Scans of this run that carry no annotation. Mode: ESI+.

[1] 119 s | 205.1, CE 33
188.1 ... 9
187.1 ... 100
186.2 ... 53
170.1 ... 33
168.9 ... 10
149.0 ... 10
122.0 ... 11

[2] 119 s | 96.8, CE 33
96.9 ... 100
55.0 ... 1

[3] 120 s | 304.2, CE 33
286.8 ... 100
286.2 ... 10
199.0 ... 17

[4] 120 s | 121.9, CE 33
121.9 ... 31
104.9 ... 100

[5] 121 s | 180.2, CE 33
163.0 ... 100
162.2 ... 13
161.1 ... 7
147.9 ... 4
135.0 ... 12
134.0 ... 65
133.0 ... 55
131.9 ... 8

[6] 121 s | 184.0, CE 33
167.0 ... 100
123.9 ... 19

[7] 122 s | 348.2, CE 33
331.0 ... 34
330.3 ... 16
329.3 ... 65
313.1 ... 7
180.1 ... 10
169.0 ... 100

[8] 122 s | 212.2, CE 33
195.0 ... 100

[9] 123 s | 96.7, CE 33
96.9 ... 100
96.0 ... 58

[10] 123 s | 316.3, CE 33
260.2 ... 5
217.2 ... 11
216.1 ... 100
184.3 ... 4
176.1 ... 13
159.0 ... 4

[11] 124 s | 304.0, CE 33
287.0 ... 100
286.3 ... 18
285.2 ... 4
199.1 ... 23

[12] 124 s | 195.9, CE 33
181.9 ... 3
179.1 ... 4
178.1 ... 5
177.1 ... 6
163.9 ... 100
163.1 ... 16

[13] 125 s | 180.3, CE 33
163.1 ... 100
162.1 ... 12
161.0 ... 6
148.1 ... 3
135.0 ... 16
133.9 ... 80
133.0 ... 61
132.0 ... 9

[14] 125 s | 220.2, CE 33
202.0 ... 100
184.1 ... 26
174.1 ... 5
116.1 ... 4
89.9 ... 38

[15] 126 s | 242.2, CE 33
225.1 ... 13
224.0 ... 100
152.9 ... 48
111.9 ... 40

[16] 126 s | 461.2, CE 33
242.1 ... 100

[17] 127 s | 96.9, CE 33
96.9 ... 100
69.0 ... 1

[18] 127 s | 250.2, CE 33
83.9 ... 100

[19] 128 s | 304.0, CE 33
286.9 ... 100
286.2 ... 19
285.2 ... 7
199.0 ... 23

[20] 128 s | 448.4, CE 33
431.3 ... 26
430.4 ... 58
413.3 ... 5
407.4 ... 10
406.3 ... 55
402.3 ... 5
388.2 ... 10
385.3 ... 3
320.2 ... 6
319.1 ... 35
303.0 ... 4
302.2 ... 34
301.3 ... 78
285.4 ... 6
284.2 ... 40
277.1 ... 11
260.2 ... 15
259.1 ... 100

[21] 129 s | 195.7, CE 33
181.8 ... 4
178.1 ... 5
177.1 ... 6
163.9 ... 100
162.9 ... 17

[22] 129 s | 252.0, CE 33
235.0 ... 100

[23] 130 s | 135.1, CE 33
135.0 ... 27
107.0 ... 4
88.9 ... 100

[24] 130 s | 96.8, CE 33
97.0 ... 100
68.9 ... 1

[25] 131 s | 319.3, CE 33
303.2 ... 7
302.2 ... 47
301.3 ... 18
285.1 ... 8
284.1 ... 47
278.2 ... 14
277.2 ... 100

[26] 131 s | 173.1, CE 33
156.0 ... 100
155.2 ... 7

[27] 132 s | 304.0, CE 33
286.8 ... 100
285.4 ... 3
199.1 ... 20

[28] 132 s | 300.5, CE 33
283.3 ... 4
272.3 ... 20
250.9 ... 28
250.1 ... 100
234.4 ... 19
230.3 ... 14
216.1 ... 12
206.3 ... 4
202.0 ... 9
193.8 ... 23
193.1 ... 83
184.3 ... 3
159.0 ... 4
143.0 ... 7
123.1 ... 6

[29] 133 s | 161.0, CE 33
144.0 ... 100

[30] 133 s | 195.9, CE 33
181.7 ... 5
178.1 ... 4
177.1 ... 7
163.9 ... 100
163.2 ... 16

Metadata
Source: Nicotiana tabacum
Sample: method: LC-MS positive ion mode, Thermo LTQ; strain: White Burley; material: leaf
Project: M-CMV infected Nicotiana tabacum
Accession: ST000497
